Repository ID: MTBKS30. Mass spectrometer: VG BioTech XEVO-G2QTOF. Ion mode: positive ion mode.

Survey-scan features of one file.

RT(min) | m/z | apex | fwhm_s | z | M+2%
11.32 | 545.252 | 6.7e2 | 3 | - | -
11.32 | 605.274 | 5.6e2 | 3 | - | -
11.33 | 623.286 | 2.5e3 | 3 | - | -
11.33 | 605.292 | 2.2e2 | 3 | - | -
11.38 | 459.221 | 2.2e2 | 7 | - | -
11.39 | 607.293 | 2.9e4 | 5 | 1 | 10
11.39 | 606.275 | 3.6e2 | 6 | - | -
11.39 | 460.212 | 3.1e2 | 3 | - | -
11.39 | 473.231 | 2.2e2 | 3 | - | -
11.39 | 575.273 | 1.2e2 | 2 | - | -
11.39 | 434.252 | 7.8e1 | 6 | - | -
11.40 | 547.273 | 5.1e3 | 3 | 1 | 8
11.40 | 460.227 | 8.3e2 | 5 | - | -
11.40 | 606.287 | 5.2e2 | 7 | - | -
11.40 | 433.239 | 2.9e2 | 2 | - | -
11.40 | 519.244 | 2.2e2 | 3 | - | -
11.40 | 505.230 | 1.3e2 | 5 | 1 | -
11.41 | 487.270 | 5.5e1 | 7 | - | -
11.41 | 519.298 | 4.5e1 | 8 | - | -
11.73 | 525.231 | 1.8e2 | 5 | - | -
11.87 | 338.342 | 7.7e2 | 3 | - | -
11.88 | 339.344 | 3.0e2 | 1 | - | -
12.04 | 108.903 | 8.8e1 | 8 | - | -
12.05 | 149.931 | 1.2e2 | 7 | - | -
12.06 | 147.932 | 9.1e1 | 3 | - | -
12.14 | 149.926 | 1.3e2 | 7 | - | -
12.22 | 149.930 | 1.6e2 | 4 | - | -
12.31 | 149.932 | 1.9e2 | 9 | - | -
12.40 | 147.932 | 2.3e2 | 6 | - | -
12.48 | 108.904 | 4.9e1 | 3 | - | -
12.50 | 106.906 | 1.1e2 | 5 | - | -
12.54 | 149.925 | 5.6e1 | 6 | - | -
12.57 | 149.930 | 1.1e2 | 6 | - | -
12.66 | 147.931 | 8.3e1 | 7 | - | -
12.72 | 149.930 | 1.3e2 | 7 | - | -
13.85 | 97.967 | 4.5e1 | 3 | - | -
